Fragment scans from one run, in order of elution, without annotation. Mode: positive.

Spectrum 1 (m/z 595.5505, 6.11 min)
strong (>30%): 102.104 172.123 175.162 199.088 226.949 245.096 256.898 313.166 318.208 319.010 332.173 359.146 394.868 434.097 523.637 557.171 592.185 593.300

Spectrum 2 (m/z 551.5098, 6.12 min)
strong (>30%): 140.956 143.093 166.004 287.150 313.275 350.133 360.897 365.156 369.109 376.733 415.121 489.809 500.743 506.244 548.263 548.311 548.384 549.319

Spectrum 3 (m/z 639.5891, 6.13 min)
strong (>30%): 174.952 185.113 227.948 233.045 271.146 276.123 288.926 306.131 355.178 374.831 437.665 463.107 508.134 518.585 549.195 553.292 554.297 563.260

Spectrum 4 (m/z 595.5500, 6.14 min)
strong (>30%): 127.097 135.049 141.051 156.076 171.071 196.159 218.077 231.099 243.112 288.909 294.681 347.179 354.185 390.856 413.375 511.277 540.741 542.065

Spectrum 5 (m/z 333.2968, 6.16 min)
strong (>30%): 232.141
medium (5-30%): 152.075 165.088 174.021 185.134 191.102 192.107 195.101 219.095 233.148 249.148 265.143 266.130 273.144 274.156 275.076 286.143 331.249

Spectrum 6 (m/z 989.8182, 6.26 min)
strong (>30%): 506.265
medium (5-30%): 507.268 508.263 509.264

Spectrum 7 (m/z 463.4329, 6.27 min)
strong (>30%): 111.043 125.054 155.059 160.047 171.071 186.089 188.046 199.052 253.076 265.235 277.133 291.153 327.209 357.116 377.189 460.231 461.223 461.516

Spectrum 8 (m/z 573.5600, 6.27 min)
strong (>30%): 506.264 508.264
medium (5-30%): 54.011 97.010 133.085 147.118 163.111 192.103 210.107 271.094 318.240 447.258 487.250 503.191 507.265 508.307 509.255 524.219

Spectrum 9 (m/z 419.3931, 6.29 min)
strong (>30%): 93.935 199.094 209.113 217.125 221.112 233.113 260.137 275.158 276.160 277.199 291.115 333.164 364.190 372.155 385.229 385.317 386.234 417.289

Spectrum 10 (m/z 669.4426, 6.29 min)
strong (>30%): 553.245 554.250 567.217 568.221 580.232 582.246 583.250
medium (5-30%): 103.031 326.198 359.221 488.242 518.181 537.201 537.250 539.222 555.248 595.206 667.235

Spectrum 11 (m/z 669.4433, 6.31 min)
strong (>30%): 553.245 554.250 567.222 582.244 583.248 667.234
medium (5-30%): 179.074 315.188 333.205 347.150 507.201 524.148 533.213 539.218 549.217 580.227 584.237 609.229

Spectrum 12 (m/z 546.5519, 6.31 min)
strong (>30%): 124.100 133.111 138.089 153.125 165.088 199.094 235.124 247.200 260.933 301.135 315.145 321.207 336.186 404.243 425.214 445.200 496.214 522.563

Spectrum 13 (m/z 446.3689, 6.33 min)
strong (>30%): 118.020 148.073 191.104 198.091 201.164 202.057 211.108 213.076 217.080 237.106 247.122 287.144 313.153 325.154 349.193 357.170 394.248 395.254

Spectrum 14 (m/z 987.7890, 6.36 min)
strong (>30%): 504.250 506.248
medium (5-30%): 505.253 507.251
weak (<5%): 508.257

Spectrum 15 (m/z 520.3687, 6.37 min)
strong (>30%): 123.080 127.147 131.055 140.959 162.126 183.051 199.061 268.999 269.048 326.210 374.170 378.242 408.062 462.214 487.180 500.788 502.221 517.385

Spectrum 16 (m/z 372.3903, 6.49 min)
strong (>30%): 122.089 143.086 179.091 228.097 259.275 276.191 307.150 308.023 325.214 330.859 339.142 355.247 370.150 370.232

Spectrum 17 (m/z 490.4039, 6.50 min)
strong (>30%): 161.885 176.023 195.097 232.078 276.151 277.005 313.224 365.137 365.705 383.152 419.872 450.056 453.668 455.259 456.260 460.206 487.230 488.250

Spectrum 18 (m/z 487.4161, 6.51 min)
strong (>30%): 131.049 179.069 246.084 248.084 410.232 452.249 453.251 454.251 484.292 485.283
medium (5-30%): 168.038 189.161 215.064 228.059 228.081 411.231 455.248 485.346

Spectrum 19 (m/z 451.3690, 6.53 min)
strong (>30%): 448.239 449.243
medium (5-30%): 131.047 147.055 214.085 238.082 308.138 321.148 350.664 358.981 375.693 385.173 390.319 400.715 418.249 419.254 448.774 449.338

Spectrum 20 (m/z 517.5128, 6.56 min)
strong (>30%): 147.051 203.048 203.122 207.172 220.184 221.862 331.088 347.411 350.202 388.372 417.186 432.222 450.240 452.244 454.165 457.223 501.253 515.381

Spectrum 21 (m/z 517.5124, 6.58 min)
strong (>30%): 100.030 159.080 169.019 243.936 267.067 277.157 310.858 312.186 385.170 403.893 415.687 429.196 432.222 473.184 484.255 489.212 502.224 511.764

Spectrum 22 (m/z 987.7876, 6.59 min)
strong (>30%): 504.248 505.251
medium (5-30%): 506.247 507.249
weak (<5%): 286.019 305.124 346.018 346.421 347.066 426.171 444.226 502.278 508.258 509.267 647.165 739.922 802.498 855.210

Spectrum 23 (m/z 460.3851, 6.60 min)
strong (>30%): 177.125 207.037 213.067 219.100 227.160 246.291 257.139 320.147 334.249 397.178 406.199 410.139 415.179 427.248 427.869 429.225 431.677 456.559

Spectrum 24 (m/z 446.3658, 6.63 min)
strong (>30%): 444.224
medium (5-30%): 88.945 131.047 192.096 199.073 210.060 264.097 277.072 316.338 319.151 336.187 341.193 375.701 405.002 418.952 439.222 440.232 443.923

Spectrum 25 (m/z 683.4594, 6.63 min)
strong (>30%): 554.251 582.248
medium (5-30%): 355.683 355.777 505.222 533.220 540.233 551.231 553.244 555.246 563.217 565.233 566.239 567.222 568.224 583.247 584.251 652.243

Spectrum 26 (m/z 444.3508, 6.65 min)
strong (>30%): 229.088 245.111 246.770 247.132 261.137 264.098 291.973 309.386 315.176 324.037 357.166 371.654 376.230 407.238 408.252 409.256 412.199 439.238

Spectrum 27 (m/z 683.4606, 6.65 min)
strong (>30%): 567.221 582.247
medium (5-30%): 495.257 505.221 512.232 518.199 533.230 539.229 551.231 553.248 554.254 555.248 565.245 568.233 569.234 583.244 595.212 643.359

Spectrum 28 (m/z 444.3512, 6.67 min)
strong (>30%): 180.072 205.083 210.050 227.096 250.097 259.130 259.262 299.155 306.847 317.181 357.165 376.218 405.702 407.243 408.251 409.257 435.842 442.255

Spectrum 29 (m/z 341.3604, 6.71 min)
strong (>30%): 58.074 98.047 101.003 106.085 145.098 161.961 213.882 227.031 241.159 256.147 257.105 277.141 283.096 283.297 285.101 323.220 339.242 339.284

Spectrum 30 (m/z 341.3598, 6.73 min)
strong (>30%): 106.085 109.101 133.061 158.926 176.113 233.119 245.119 283.265 292.858 301.141 305.252 322.247

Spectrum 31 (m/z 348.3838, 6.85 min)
strong (>30%): 219.134 221.120 234.052 247.127 259.129 260.176 261.148 333.287
medium (5-30%): 123.080 150.068 177.125 192.148 206.128 235.153 247.154 259.170 271.341 346.245

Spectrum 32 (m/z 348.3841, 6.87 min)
strong (>30%): 119.086 155.960 163.108 193.082 207.029 207.175 215.141 222.120 259.134 262.150 270.323 290.211 301.169 309.211 317.210 318.223 329.198 334.085

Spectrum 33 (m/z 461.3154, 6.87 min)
strong (>30%): 356.116 357.121
medium (5-30%): 358.119 359.121
weak (<5%): 219.111 234.022 249.192 265.324 280.280 328.154 350.865 356.175 399.203 401.186 425.046 428.207 433.193 433.680

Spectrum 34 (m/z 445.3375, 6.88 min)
strong (>30%): 340.143
medium (5-30%): 108.089 175.066 187.084 240.239 250.094 286.104 289.222 317.136 323.152 329.088 341.148 342.147 349.294 357.166 371.109 394.146 419.179

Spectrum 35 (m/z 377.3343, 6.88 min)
strong (>30%): 129.057 143.086 154.077 165.089 203.159 219.017 223.120 264.149 267.184 277.164 279.215 308.917 313.270 317.159 339.169 339.226 345.163 375.254

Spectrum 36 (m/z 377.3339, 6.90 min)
strong (>30%): 107.963 116.981 160.977 175.100 223.135 234.784 241.150 261.152 296.910 332.127 336.198 360.880 374.078 374.224 375.184 375.211 375.253

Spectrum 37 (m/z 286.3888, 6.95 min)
strong (>30%): 97.102 103.072 105.065 124.001 151.106 188.921 198.063 203.139 220.931 225.212 225.962 243.064 247.167 268.253 268.290 282.912 284.292 284.327

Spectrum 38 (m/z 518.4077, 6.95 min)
strong (>30%): 62.041 100.076 111.041 165.107 179.003 226.959 245.088 303.174 307.126 310.942 391.106 416.731 419.220 421.222 469.883 479.229 483.280 486.330

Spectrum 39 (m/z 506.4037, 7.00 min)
strong (>30%): 504.250 504.279
medium (5-30%): 124.893 188.071 192.103 233.070 240.058 288.926 318.121 342.216 355.116 370.271 415.322 442.117 468.312 472.315 487.199 487.322

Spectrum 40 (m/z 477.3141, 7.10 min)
strong (>30%): 355.110 356.112 444.185
medium (5-30%): 357.110 358.110 445.188 446.184 475.319 477.316
weak (<5%): 321.164 360.901 367.200 367.665 383.863 393.125 396.213 438.199 447.188

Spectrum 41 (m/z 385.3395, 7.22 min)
strong (>30%): 339.192 367.223
medium (5-30%): 177.086 178.091 217.118 257.147 258.158 297.184 298.191 311.193 313.178 314.177 315.191 327.189 340.194 355.193 368.226 382.716

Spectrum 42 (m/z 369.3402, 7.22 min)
strong (>30%): 109.062 132.079 158.960 195.109 212.140 213.906 245.123 249.177 271.149 290.070 329.238 340.155 357.108 366.804 367.229 367.255 367.292 369.345

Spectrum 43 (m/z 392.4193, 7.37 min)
strong (>30%): 192.138 221.171 222.181 374.300
medium (5-30%): 125.843 150.088 152.094 163.157 165.077 178.114 188.113 236.160 239.120 251.224 262.220 276.192 290.207 390.296

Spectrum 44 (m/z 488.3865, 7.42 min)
strong (>30%): 131.082 158.090 174.028 226.953 257.041 273.145 285.240 288.921 321.399 339.168 353.986 405.255 418.892 434.262 449.766 454.258 455.253 486.284

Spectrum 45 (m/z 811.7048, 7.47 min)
strong (>30%): 181.044 185.044 203.043 226.946 301.088 349.228 360.096 362.925 373.108 469.275 485.233 541.291 569.325 611.374 641.393 707.427 709.417 777.478

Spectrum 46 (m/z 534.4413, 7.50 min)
strong (>30%): 120.055 137.109 192.096 210.112 215.141 232.090 245.116 327.099 331.961 363.285 393.847 436.283 441.252 481.275 498.322 513.603 532.377 532.438

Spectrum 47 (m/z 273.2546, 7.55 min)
strong (>30%): 230.220 231.219
medium (5-30%): 70.999 117.091 124.123 125.098 147.113 188.170 189.165 207.103 207.178 211.200 212.206 215.123 225.051 229.218 241.092 247.222

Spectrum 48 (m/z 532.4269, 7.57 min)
strong (>30%): 164.109 188.126 192.100 267.160 285.171 303.175 313.227 316.710 329.175 409.697 419.254 429.518 472.262 473.252 474.257 495.369 499.340 530.800

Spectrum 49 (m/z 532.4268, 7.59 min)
strong (>30%): 159.115 164.101 192.100 216.925 221.136 236.082 252.817 271.285 313.217 318.092 376.195 393.258 406.717 426.677 495.372 498.310 516.384 530.334

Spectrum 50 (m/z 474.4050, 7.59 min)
strong (>30%): 135.110 183.059 183.097 239.143 245.109 259.948 268.954 295.202 303.177 344.111 393.187 418.251 419.775 421.260 423.272 428.232 447.055 450.732

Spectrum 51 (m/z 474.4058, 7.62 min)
strong (>30%): 111.049 151.076 203.028 205.086 214.082 230.166 257.161 267.015 302.207 322.233 345.163 352.683 359.208 373.921 393.242 399.199 447.758 474.411

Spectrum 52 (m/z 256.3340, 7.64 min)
strong (>30%): 72.091 79.875 113.056 116.102 119.086 137.092 146.956 162.103 172.163 176.007 183.913 194.930 199.165 204.013 223.025 234.927 237.177 241.954

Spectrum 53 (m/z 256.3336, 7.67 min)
strong (>30%): 121.029 135.077 137.060 157.090 166.192 173.086 185.138 192.181 196.155 207.203 210.121 213.916 215.193 217.139 219.108 224.194 227.106 239.164

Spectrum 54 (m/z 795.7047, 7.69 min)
strong (>30%): 793.467
medium (5-30%): 105.035 226.946 313.270 357.151 373.104 394.245 469.271 542.281 566.929 598.366 617.671 637.381 653.387 721.531 733.047 750.417 793.554

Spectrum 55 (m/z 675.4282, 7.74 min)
strong (>30%): 135.115 185.125 306.175 371.267 380.142 418.300 443.202 501.240 502.292 506.278 509.166 526.349 552.248 605.165 606.223 653.000 672.528 672.886

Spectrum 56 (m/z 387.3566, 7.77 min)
strong (>30%): 217.117 258.157 299.163
medium (5-30%): 91.052 179.067 181.085 203.113 218.127 221.114 253.125 259.158 273.177 275.162 300.163 369.235 370.247 385.173 385.285

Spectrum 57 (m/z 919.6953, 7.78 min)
strong (>30%): 184.076 226.951 305.100 363.141 385.148 423.247 453.953 459.059 507.873 722.323 723.323 749.353 765.340 767.367 789.998 843.467 901.416 901.499

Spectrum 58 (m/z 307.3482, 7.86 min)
strong (>30%): 104.044 105.069 137.132 149.131 151.018 151.145 159.120 179.144 191.143 199.154 218.196 259.057 259.202 261.227 262.218 268.970 305.163 305.251

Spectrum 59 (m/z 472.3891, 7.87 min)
strong (>30%): 164.103 176.107 181.054 214.957 238.080 267.182 271.341 290.205 331.215 349.183 353.203 375.285 435.386 436.277 437.295 438.289 470.380 470.868

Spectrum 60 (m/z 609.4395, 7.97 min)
strong (>30%): 307.219 450.240 453.363 464.221 485.237 487.201 493.232 503.210 503.243 515.245 522.250 531.243 532.244 542.212 550.255 577.250 579.268 591.258

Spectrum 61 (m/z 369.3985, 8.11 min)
strong (>30%): 327.230 345.243
medium (5-30%): 154.948 207.104 218.902 235.132 241.074 249.123 301.134 303.174 303.760 321.145 326.294 329.242 340.166 345.201 346.238 367.214

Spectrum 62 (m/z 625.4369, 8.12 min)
strong (>30%): 251.084 298.910 313.277 363.935 424.895 451.202 454.191 465.227 466.240 467.371 495.267 503.248 521.259 523.229 538.254 539.255 547.228 623.310

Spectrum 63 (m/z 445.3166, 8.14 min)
strong (>30%): 140.058 149.026 178.057 226.953 230.124 239.094 241.070 259.025 283.170 334.686 337.839 349.139 349.273 357.698 362.236 373.225 425.068 443.336

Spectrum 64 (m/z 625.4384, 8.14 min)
strong (>30%): 194.931 307.207 422.248 448.227 451.211 452.211 465.228 466.239 477.261 493.259 526.240 538.252 539.260 540.276 547.236 565.240 566.246 623.305

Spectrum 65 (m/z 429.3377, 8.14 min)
strong (>30%): 112.989 122.102 131.065 139.003 151.025 179.080 189.159 223.103 226.948 229.096 232.045 283.080 291.264 295.836 358.119 377.196 394.108 398.660

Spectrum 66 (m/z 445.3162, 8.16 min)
strong (>30%): 107.967 170.112 237.080 271.070 289.097 313.273 324.900 331.258 334.191 337.236 341.149 345.279 349.183 349.277 362.012 419.178 423.666 443.339

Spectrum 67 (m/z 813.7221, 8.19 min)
strong (>30%): 469.273 651.413 653.388 654.397 667.405 679.397 779.492 811.484
medium (5-30%): 97.888 158.962 469.336 471.284 541.291 625.387 635.364 668.418 763.491 810.508

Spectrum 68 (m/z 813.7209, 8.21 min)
strong (>30%): 226.951 469.271 653.385 667.406 777.463 779.492 811.489
medium (5-30%): 256.916 331.186 399.105 415.153 569.350 583.341 597.339 778.496 781.430 781.503 795.532

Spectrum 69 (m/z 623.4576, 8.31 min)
strong (>30%): 485.234 499.212 504.244 516.238 531.237 533.252 549.247 550.252 551.259 559.235 605.274
medium (5-30%): 463.204 476.227 500.212 507.220 515.237 521.243 578.261

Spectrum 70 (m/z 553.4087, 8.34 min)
strong (>30%): 142.933 149.090 155.003 215.098 226.951 346.878 414.177 419.186 424.909 433.190 433.654 478.757 483.317 486.859 528.494 531.210 546.779 551.305

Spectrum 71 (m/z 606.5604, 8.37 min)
strong (>30%): 131.089 263.124 288.922 314.283 474.100 486.213 503.247 531.237 546.253 549.259 550.254 559.232 560.241 577.247 591.272 592.258 603.409 604.414

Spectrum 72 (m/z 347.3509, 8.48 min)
strong (>30%): 148.086 155.147 181.062 187.134 206.892 220.933 233.180 298.216 305.984 306.113 315.207 320.896 326.988 328.880 333.301 335.306 345.164 345.236

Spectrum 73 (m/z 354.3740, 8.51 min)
strong (>30%): 90.974 127.104 163.144 167.004 173.076 220.935 237.175 240.922 267.195 269.872 279.173 288.926 297.203 299.151 300.181 313.306 345.142 352.290

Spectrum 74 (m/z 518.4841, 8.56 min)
strong (>30%): 117.055 155.070 226.955 278.031 321.217 358.278 377.397 395.231 395.737 438.221 451.195 461.859 468.902 512.928 515.350 515.391 516.364 516.517

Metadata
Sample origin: Cyanobacteria
Acquired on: maXis
Preparation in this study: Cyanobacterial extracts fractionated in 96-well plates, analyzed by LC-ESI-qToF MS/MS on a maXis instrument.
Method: LC-ESI-qToF MS/MS, maXis
Data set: Cyanobacteria
